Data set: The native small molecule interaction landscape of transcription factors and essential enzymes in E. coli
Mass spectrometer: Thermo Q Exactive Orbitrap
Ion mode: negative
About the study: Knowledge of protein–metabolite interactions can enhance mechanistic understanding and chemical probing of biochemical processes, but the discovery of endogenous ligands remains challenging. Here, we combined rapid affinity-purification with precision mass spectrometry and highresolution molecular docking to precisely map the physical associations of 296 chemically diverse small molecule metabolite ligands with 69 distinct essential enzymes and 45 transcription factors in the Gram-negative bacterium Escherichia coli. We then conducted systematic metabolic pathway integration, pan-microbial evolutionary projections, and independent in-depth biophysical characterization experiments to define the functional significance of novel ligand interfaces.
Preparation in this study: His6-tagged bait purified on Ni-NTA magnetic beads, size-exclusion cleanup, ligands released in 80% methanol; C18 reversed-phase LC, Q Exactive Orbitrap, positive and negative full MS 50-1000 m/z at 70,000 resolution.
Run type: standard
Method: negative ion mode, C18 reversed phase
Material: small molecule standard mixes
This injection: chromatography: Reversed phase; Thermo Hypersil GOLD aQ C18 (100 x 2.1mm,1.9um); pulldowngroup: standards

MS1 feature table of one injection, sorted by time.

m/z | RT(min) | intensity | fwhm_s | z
363.165 | 7.08 | 4.4e4 | 6 | -
391.243 | 7.09 | 8.8e4 | 14 | -
497.278 | 7.09 | 8.8e4 | 66 | -
499.286 | 7.09 | 8.1e4 | 54 | -
623.200 | 7.09 | 6.9e4 | 14 | -
527.218 | 7.09 | 6.1e4 | 15 | -
553.285 | 7.09 | 5.8e4 | 31 | -
257.212 | 7.09 | 4.9e4 | 11 | -
567.299 | 7.09 | 4.3e4 | 10 | -
505.331 | 7.11 | 1.2e5 | 6 | -
481.462 | 7.11 | 1.0e5 | 15 | -
459.230 | 7.11 | 7.2e4 | 15 | -
455.204 | 7.11 | 6.4e4 | 23 | -
475.290 | 7.11 | 5.6e4 | 140 | -
384.319 | 7.11 | 4.1e4 | 18 | -
457.276 | 7.13 | 9.1e4 | 44 | -
557.298 | 7.13 | 8.8e4 | 40 | -
456.281 | 7.13 | 7.3e4 | 27 | -
443.261 | 7.13 | 6.7e4 | 55 | -
477.323 | 7.13 | 6.1e4 | 66 | -
436.898 | 7.13 | 5.8e4 | 17 | -
395.316 | 7.13 | 5.4e4 | 36 | -
309.206 | 7.13 | 4.5e4 | 8 | -
355.212 | 7.13 | 3.4e4 | 15 | -
397.368 | 7.14 | 7.9e4 | 23 | -
473.279 | 7.14 | 7.0e4 | 63 | -
553.447 | 7.14 | 5.6e4 | 62 | -
377.181 | 7.14 | 5.2e4 | 157 | -
537.488 | 7.16 | 1.0e5 | 18 | -
553.483 | 7.16 | 6.6e4 | 24 | -
398.335 | 7.16 | 4.1e4 | 12 | -
291.144 | 7.16 | 4.1e4 | 8 | -
267.233 | 7.16 | 3.4e4 | 14 | -
539.325 | 7.18 | 8.3e4 | 46 | -
565.321 | 7.18 | 5.0e4 | 31 | -
576.862 | 7.18 | 3.8e4 | 6 | -
411.178 | 7.18 | 3.7e4 | 7 | -
186.972 | 7.19 | 1.0e5 | 153 | -
300.901 | 7.19 | 5.0e4 | 38 | -
549.488 | 7.21 | 6.0e4 | 23 | -
468.307 | 7.21 | 5.6e4 | 21 | -
395.388 | 7.21 | 4.0e4 | 8 | -
215.164 | 7.21 | 4.0e4 | 11 | -
465.395 | 7.21 | 3.9e4 | 9 | -
420.304 | 7.23 | 1.0e5 | 41 | -
609.509 | 7.23 | 7.0e4 | 32 | -
510.890 | 7.23 | 4.8e4 | 11 | -
517.300 | 7.23 | 4.1e4 | 5 | -
481.426 | 7.25 | 1.3e5 | 19 | 1
413.345 | 7.25 | 8.4e4 | 40 | -
285.206 | 7.25 | 5.1e4 | 95 | -
565.519 | 7.26 | 9.5e4 | 15 | -
365.266 | 7.28 | 1.1e5 | 12 | -
467.204 | 7.28 | 5.2e4 | 29 | -
354.345 | 7.28 | 5.1e4 | 7 | -
450.883 | 7.28 | 4.2e4 | 28 | -
545.295 | 7.28 | 3.8e4 | 16 | -
318.163 | 7.28 | 3.7e4 | 6 | -
469.425 | 7.30 | 3.8e4 | 5 | -
439.118 | 7.31 | 4.6e4 | 6 | -
255.087 | 7.31 | 3.4e4 | 14 | -
411.384 | 7.33 | 5.7e4 | 22 | -
579.499 | 7.33 | 5.4e4 | 27 | -
363.166 | 7.33 | 4.4e4 | 96 | -
529.299 | 7.33 | 3.8e4 | 14 | -
581.514 | 7.35 | 1.3e5 | 17 | 1
509.493 | 7.35 | 8.2e4 | 14 | -
163.075 | 7.35 | 3.4e4 | 8 | -
493.462 | 7.36 | 9.6e4 | 19 | -
525.309 | 7.36 | 8.2e4 | 41 | -
325.201 | 7.36 | 5.4e4 | 164 | -
527.182 | 7.36 | 4.6e4 | 16 | -
679.587 | 7.36 | 3.8e4 | 11 | -
339.144 | 7.36 | 3.7e4 | 8 | -
563.503 | 7.38 | 8.2e4 | 41 | -
425.400 | 7.38 | 4.6e4 | 20 | -
396.910 | 7.38 | 4.5e4 | 31 | -
637.541 | 7.38 | 3.5e4 | 5 | -
403.233 | 7.38 | 3.5e4 | 8 | -
411.347 | 7.40 | 1.3e5 | 69 | -
269.103 | 7.40 | 4.0e4 | 19 | -
442.916 | 7.40 | 3.8e4 | 8 | -
505.462 | 7.41 | 6.5e4 | 11 | -
495.441 | 7.41 | 6.2e4 | 47 | -
353.269 | 7.41 | 5.5e4 | 166 | -
487.290 | 7.41 | 5.0e4 | 128 | -
607.530 | 7.41 | 4.4e4 | 19 | -
151.039 | 7.41 | 4.0e4 | 22 | -
579.301 | 7.41 | 3.9e4 | 21 | -
329.232 | 7.41 | 3.5e4 | 10 | -
431.264 | 7.43 | 3.9e4 | 14 | -
511.274 | 7.43 | 3.6e4 | 12 | -
577.519 | 7.45 | 1.3e5 | 17 | 1
369.264 | 7.45 | 3.8e4 | 11 | -
575.466 | 7.45 | 3.7e4 | 6 | -
509.485 | 7.47 | 4.8e4 | 9 | -
243.087 | 7.47 | 4.0e4 | 21 | -
245.139 | 7.47 | 3.5e4 | 11 | -
318.163 | 7.47 | 3.4e4 | 6 | -
241.001 | 7.48 | 3.9e4 | 20 | -
549.291 | 7.48 | 3.9e4 | 6 | -
537.290 | 7.50 | 4.5e4 | 26 | -
257.212 | 7.50 | 4.3e4 | 46 | -
301.202 | 7.50 | 4.2e4 | 13 | -
523.509 | 7.52 | 7.7e4 | 19 | -
353.197 | 7.52 | 3.2e4 | 9 | -
493.337 | 7.53 | 4.0e4 | 14 | -
451.415 | 7.53 | 3.9e4 | 21 | -
547.274 | 7.53 | 3.9e4 | 48 | -
417.177 | 7.53 | 3.9e4 | 43 | -
467.410 | 7.53 | 3.6e4 | 8 | -
383.207 | 7.53 | 3.6e4 | 6 | -
399.275 | 7.53 | 3.4e4 | 11 | -
379.283 | 7.55 | 5.6e4 | 13 | -
479.410 | 7.55 | 3.3e4 | 4 | -
337.311 | 7.57 | 1.1e5 | 13 | -
595.530 | 7.59 | 5.2e4 | 15 | -
215.128 | 7.59 | 3.9e4 | 20 | -
167.034 | 7.59 | 3.1e4 | 8 | -
635.561 | 7.60 | 1.0e5 | 24 | 1
579.535 | 7.60 | 6.6e4 | 28 | -
439.415 | 7.60 | 5.5e4 | 39 | -
509.420 | 7.60 | 3.9e4 | 19 | -
347.077 | 7.60 | 3.8e4 | 40 | -
427.173 | 7.60 | 3.6e4 | 6 | -
581.317 | 7.60 | 3.6e4 | 9 | -
509.457 | 7.62 | 6.7e4 | 31 | -
651.556 | 7.62 | 5.1e4 | 39 | -
250.063 | 7.62 | 4.3e4 | 25 | -
353.160 | 7.62 | 3.4e4 | 12 | -
425.400 | 7.62 | 3.2e4 | 6 | -
467.204 | 7.64 | 4.6e4 | 49 | -
345.191 | 7.64 | 3.9e4 | 18 | -
253.107 | 7.64 | 3.7e4 | 14 | -
234.981 | 7.64 | 3.5e4 | 14 | -
627.559 | 7.65 | 1.2e5 | 17 | 1
591.535 | 7.65 | 4.2e4 | 8 | -
383.207 | 7.65 | 3.7e4 | 5 | -
163.075 | 7.67 | 3.9e4 | 18 | -
579.500 | 7.67 | 3.7e4 | 9 | -
383.243 | 7.69 | 4.1e4 | 39 | -
654.578 | 7.69 | 4.0e4 | 6 | -
299.223 | 7.69 | 4.0e4 | 25 | -
403.233 | 7.69 | 3.8e4 | 24 | -
621.546 | 7.69 | 3.8e4 | 6 | -
208.921 | 7.69 | 3.4e4 | 9 | -
799.548 | 7.70 | 9.6e4 | 5 | 1
835.525 | 7.70 | 7.7e4 | 4 | -
607.567 | 7.70 | 5.6e4 | 24 | -
383.353 | 7.70 | 3.9e4 | 24 | -
225.149 | 7.70 | 3.8e4 | 26 | -
253.180 | 7.70 | 3.8e4 | 4 | -
397.186 | 7.70 | 3.7e4 | 6 | -
215.128 | 7.70 | 3.6e4 | 17 | -
153.091 | 7.70 | 3.1e4 | 15 | -
452.093 | 7.72 | 7.8e4 | 9 | -
577.321 | 7.72 | 4.9e4 | 112 | -
454.090 | 7.72 | 4.9e4 | 7 | -
223.028 | 7.72 | 3.8e4 | 19 | -
385.259 | 7.74 | 4.1e4 | 70 | -
385.296 | 7.74 | 3.8e4 | 14 | -
287.055 | 7.74 | 3.7e4 | 15 | -
369.155 | 7.74 | 3.5e4 | 17 | -
355.249 | 7.74 | 3.4e4 | 10 | -
309.173 | 7.74 | 3.3e4 | 21 | -
451.254 | 7.76 | 4.7e4 | 26 | -
191.107 | 7.77 | 4.8e4 | 102 | -
519.243 | 7.77 | 3.3e4 | 9 | -
551.538 | 7.79 | 5.7e4 | 18 | -
393.213 | 7.79 | 3.7e4 | 15 | -
455.205 | 7.79 | 3.6e4 | 15 | -
504.864 | 7.79 | 3.5e4 | 8 | -
813.563 | 7.81 | 6.1e4 | 4 | -
605.551 | 7.81 | 5.7e4 | 41 | -
839.574 | 7.81 | 5.1e4 | 59 | -
401.254 | 7.81 | 4.5e4 | 8 | -
369.264 | 7.81 | 4.1e4 | 12 | -
290.949 | 7.81 | 4.0e4 | 31 | -
656.884 | 7.81 | 3.6e4 | 8 | -
529.351 | 7.82 | 4.2e4 | 4 | -
467.250 | 7.82 | 4.1e4 | 28 | -
340.894 | 7.82 | 3.7e4 | 32 | -
523.330 | 7.84 | 9.3e4 | 14 | 1
623.561 | 7.84 | 7.9e4 | 23 | 1
537.488 | 7.84 | 4.1e4 | 15 | -
535.509 | 7.86 | 5.9e4 | 27 | -
267.123 | 7.86 | 4.6e4 | 78 | -
457.244 | 7.86 | 4.2e4 | 29 | -
197.081 | 7.86 | 3.9e4 | 24 | -
461.276 | 7.86 | 3.8e4 | 19 | -
619.566 | 7.87 | 8.2e4 | 22 | -
303.181 | 7.87 | 3.7e4 | 9 | -
649.578 | 7.87 | 3.5e4 | 16 | -
704.298 | 7.89 | 1.0e5 | 5 | -
565.556 | 7.89 | 5.2e4 | 17 | -
675.665 | 7.89 | 4.5e4 | 44 | -
297.207 | 7.89 | 3.8e4 | 6 | -
319.139 | 7.91 | 4.6e4 | 126 | -
369.155 | 7.91 | 4.0e4 | 51 | -
231.123 | 7.91 | 3.6e4 | 7 | -
228.902 | 7.93 | 4.2e4 | 10 | -
579.301 | 7.94 | 4.9e4 | 84 | -
525.309 | 7.94 | 3.7e4 | 14 | -
677.434 | 7.96 | 1.0e5 | 5 | -
414.899 | 7.96 | 5.5e4 | 77 | -
234.981 | 7.96 | 4.5e4 | 9 | -
396.910 | 7.96 | 4.3e4 | 16 | -
410.408 | 7.98 | 1.2e5 | 23 | -
334.158 | 7.98 | 3.8e4 | 8 | -
325.128 | 7.98 | 3.2e4 | 14 | -
383.171 | 7.99 | 3.4e4 | 16 | -
677.608 | 8.01 | 6.9e4 | 30 | -
503.249 | 8.01 | 6.4e4 | 163 | -
511.274 | 8.01 | 4.3e4 | 59 | -
373.150 | 8.01 | 4.3e4 | 36 | -
313.202 | 8.01 | 3.8e4 | 9 | -
509.258 | 8.01 | 3.7e4 | 10 | -
396.932 | 8.03 | 6.4e4 | 81 | -
363.202 | 8.03 | 4.5e4 | 51 | -
510.880 | 8.05 | 6.7e4 | 74 | -
426.367 | 8.05 | 5.0e4 | 27 | -
367.248 | 8.05 | 4.4e4 | 47 | -
427.197 | 8.05 | 4.0e4 | 36 | -
451.415 | 8.05 | 3.8e4 | 8 | -
403.233 | 8.06 | 4.2e4 | 35 | -
563.540 | 8.08 | 1.3e5 | 26 | -
435.224 | 8.08 | 6.3e4 | 147 | -
551.504 | 8.08 | 4.4e4 | 19 | -
313.191 | 8.08 | 4.3e4 | 10 | -
551.468 | 8.08 | 4.1e4 | 10 | -
353.197 | 8.08 | 3.8e4 | 28 | -
397.186 | 8.08 | 3.8e4 | 21 | -
495.243 | 8.08 | 3.2e4 | 7 | -
278.924 | 8.10 | 9.7e4 | 90 | -
210.936 | 8.10 | 5.3e4 | 82 | -
549.327 | 8.10 | 5.1e4 | 149 | -
581.317 | 8.10 | 4.9e4 | 25 | -
567.301 | 8.10 | 4.8e4 | 43 | -
539.270 | 8.10 | 4.6e4 | 43 | -
340.293 | 8.10 | 4.5e4 | 63 | -
649.613 | 8.10 | 4.1e4 | 12 | -
693.603 | 8.10 | 4.1e4 | 13 | -
319.176 | 8.10 | 3.5e4 | 13 | -
535.275 | 8.11 | 5.2e4 | 109 | -
621.582 | 8.11 | 4.2e4 | 12 | -
301.202 | 8.11 | 4.2e4 | 33 | -
167.034 | 8.11 | 3.8e4 | 41 | -
459.197 | 8.11 | 3.7e4 | 15 | -
399.165 | 8.11 | 3.3e4 | 7 | -
465.467 | 8.13 | 4.3e4 | 31 | -
628.891 | 8.13 | 4.0e4 | 36 | -
234.981 | 8.13 | 4.0e4 | 24 | -
578.867 | 8.15 | 6.2e4 | 83 | -
565.520 | 8.15 | 4.9e4 | 46 | -
427.173 | 8.15 | 3.9e4 | 26 | -
173.081 | 8.15 | 3.8e4 | 24 | -
308.916 | 8.16 | 7.4e4 | 121 | -
564.543 | 8.16 | 5.3e4 | 17 | -
347.077 | 8.16 | 4.8e4 | 59 | -
297.170 | 8.16 | 4.6e4 | 92 | -
537.291 | 8.16 | 4.6e4 | 81 | -
215.164 | 8.16 | 4.5e4 | 83 | -
345.191 | 8.16 | 4.4e4 | 94 | -
228.902 | 8.16 | 4.2e4 | 63 | -
481.227 | 8.16 | 4.1e4 | 22 | -
461.276 | 8.16 | 4.0e4 | 12 | -
442.891 | 8.18 | 6.8e4 | 84 | -
656.885 | 8.18 | 5.3e4 | 64 | -
535.545 | 8.18 | 5.1e4 | 67 | -
395.316 | 8.18 | 4.8e4 | 91 | -
396.910 | 8.18 | 4.4e4 | 38 | -
504.863 | 8.18 | 3.9e4 | 16 | -
245.139 | 8.18 | 3.9e4 | 65 | -
778.594 | 8.18 | 3.3e4 | 12 | -
509.296 | 8.20 | 4.1e4 | 37 | -
346.911 | 8.22 | 7.2e4 | 74 | -
280.920 | 8.22 | 4.9e4 | 41 | -
291.144 | 8.22 | 4.8e4 | 119 | -
369.264 | 8.22 | 4.1e4 | 31 | -
231.087 | 8.23 | 5.1e4 | 139 | -
618.862 | 8.23 | 4.2e4 | 9 | -
439.379 | 8.25 | 1.1e5 | 73 | -
482.886 | 8.25 | 6.4e4 | 83 | -
328.945 | 8.27 | 7.1e4 | 91 | -
550.873 | 8.27 | 6.2e4 | 61 | -
387.166 | 8.27 | 5.6e4 | 177 | -
285.170 | 8.27 | 5.6e4 | 169 | -
532.907 | 8.27 | 5.4e4 | 56 | -
197.081 | 8.27 | 4.4e4 | 26 | -
467.447 | 8.27 | 4.1e4 | 18 | -
668.861 | 8.27 | 4.1e4 | 21 | -
253.144 | 8.27 | 3.9e4 | 35 | -
506.877 | 8.27 | 3.9e4 | 8 | -
308.081 | 8.27 | 3.7e4 | 35 | -
317.951 | 8.27 | 3.3e4 | 10 | -
272.907 | 8.27 | 3.3e4 | 9 | -
516.907 | 8.28 | 9.0e4 | 107 | -
260.957 | 8.28 | 6.4e4 | 88 | -
415.197 | 8.28 | 6.3e4 | 172 | -
464.919 | 8.28 | 6.1e4 | 73 | -
299.113 | 8.28 | 4.9e4 | 134 | -
393.213 | 8.28 | 4.7e4 | 46 | -
365.181 | 8.28 | 4.6e4 | 51 | -
271.155 | 8.28 | 4.5e4 | 115 | -
577.556 | 8.28 | 4.3e4 | 12 | -
531.279 | 8.28 | 3.3e4 | 11 | -
560.902 | 8.30 | 1.0e5 | 67 | -
435.260 | 8.30 | 5.4e4 | 176 | -
553.284 | 8.30 | 4.5e4 | 23 | -
432.231 | 8.30 | 4.2e4 | 10 | -
303.181 | 8.30 | 4.0e4 | 40 | -
391.208 | 8.30 | 3.6e4 | 7 | -
361.223 | 8.32 | 5.5e4 | 173 | -
339.144 | 8.32 | 4.7e4 | 62 | -
501.269 | 8.32 | 4.5e4 | 61 | -
195.138 | 8.32 | 3.7e4 | 32 | -
183.065 | 8.33 | 5.9e4 | 157 | -
665.608 | 8.33 | 5.3e4 | 23 | -
431.264 | 8.33 | 4.0e4 | 40 | -
413.180 | 8.33 | 3.8e4 | 34 | -
153.091 | 8.33 | 3.7e4 | 30 | -
374.906 | 8.35 | 1.1e5 | 98 | -
269.103 | 8.35 | 4.3e4 | 67 | -
301.202 | 8.35 | 3.7e4 | 8 | -
509.259 | 8.35 | 3.7e4 | 9 | -
309.173 | 8.35 | 3.6e4 | 13 | -
213.112 | 8.37 | 5.7e4 | 144 | -
377.217 | 8.37 | 5.1e4 | 156 | -
287.150 | 8.37 | 4.7e4 | 93 | -
151.039 | 8.37 | 4.2e4 | 47 | -
255.087 | 8.37 | 4.2e4 | 66 | -
202.984 | 8.37 | 4.0e4 | 48 | -
397.186 | 8.37 | 3.7e4 | 8 | -
329.124 | 8.37 | 3.5e4 | 8 | -
455.264 | 8.37 | 3.4e4 | 8 | -
533.296 | 8.39 | 5.1e4 | 154 | -
297.207 | 8.39 | 4.1e4 | 28 | -
505.302 | 8.39 | 3.4e4 | 9 | -
661.613 | 8.40 | 5.2e4 | 19 | -
549.291 | 8.40 | 4.1e4 | 20 | -
373.150 | 8.40 | 3.8e4 | 11 | -
376.296 | 8.40 | 3.4e4 | 11 | -
365.137 | 8.40 | 3.4e4 | 6 | -
841.572 | 8.42 | 4.5e4 | 6 | -
805.594 | 8.44 | 6.1e4 | 4 | -
339.181 | 8.44 | 5.2e4 | 118 | -
593.585 | 8.44 | 4.2e4 | 20 | -
345.228 | 8.45 | 3.5e4 | 14 | -
383.243 | 8.47 | 4.1e4 | 11 | -
281.138 | 8.49 | 6.2e4 | 184 | -
303.145 | 8.49 | 5.2e4 | 107 | -
340.293 | 8.49 | 5.2e4 | 51 | -
298.887 | 8.49 | 4.6e4 | 97 | 3
467.410 | 8.49 | 4.6e4 | 39 | -
519.317 | 8.49 | 3.8e4 | 4 | -
287.071 | 8.49 | 3.7e4 | 13 | -
173.081 | 8.49 | 3.7e4 | 9 | -
157.049 | 8.49 | 3.7e4 | 17 | -
437.436 | 8.51 | 9.6e4 | 45 | -
215.128 | 8.51 | 4.5e4 | 42 | -
493.301 | 8.51 | 3.4e4 | 15 | -
341.160 | 8.52 | 6.6e4 | 186 | -
419.264 | 8.52 | 5.8e4 | 146 | -
453.234 | 8.52 | 5.7e4 | 166 | -
565.322 | 8.52 | 5.4e4 | 114 | -
437.239 | 8.52 | 5.0e4 | 119 | -
239.067 | 8.52 | 4.8e4 | 131 | -
363.202 | 8.52 | 4.4e4 | 20 | -
225.149 | 8.52 | 4.3e4 | 12 | -
457.207 | 8.52 | 4.3e4 | 7 | -
383.171 | 8.52 | 4.0e4 | 6 | -
228.204 | 8.52 | 3.9e4 | 30 | -
167.070 | 8.52 | 3.8e4 | 31 | -
301.202 | 8.52 | 3.7e4 | 5 | -
532.885 | 8.54 | 8.0e4 | 140 | -
296.890 | 8.54 | 7.1e4 | 126 | -
394.604 | 8.54 | 6.5e4 | 128 | -
600.874 | 8.54 | 6.2e4 | 108 | -
491.250 | 8.54 | 5.4e4 | 126 | -
170.943 | 8.54 | 5.1e4 | 81 | -
549.560 | 8.54 | 4.9e4 | 68 | -
185.045 | 8.54 | 4.0e4 | 67 | -
588.897 | 8.56 | 1.3e5 | 89 | -
594.163 | 8.56 | 5.8e4 | 130 | -
318.163 | 8.56 | 5.2e4 | 82 | -
255.160 | 8.56 | 5.0e4 | 137 | -
584.895 | 8.56 | 5.0e4 | 76 | -
243.066 | 8.56 | 4.7e4 | 60 | -
365.137 | 8.56 | 4.6e4 | 23 | -
353.197 | 8.56 | 4.3e4 | 12 | -
167.034 | 8.56 | 3.9e4 | 11 | -
551.306 | 8.57 | 6.5e4 | 160 | -
216.054 | 8.57 | 4.9e4 | 114 | -
403.270 | 8.57 | 4.6e4 | 94 | -
325.128 | 8.57 | 3.7e4 | 14 | -
443.264 | 8.59 | 4.7e4 | 117 | -
581.317 | 8.59 | 4.4e4 | 62 | -
591.462 | 8.61 | 9.4e4 | 9 | -
426.938 | 8.61 | 6.8e4 | 129 | -
401.254 | 8.61 | 4.6e4 | 49 | -
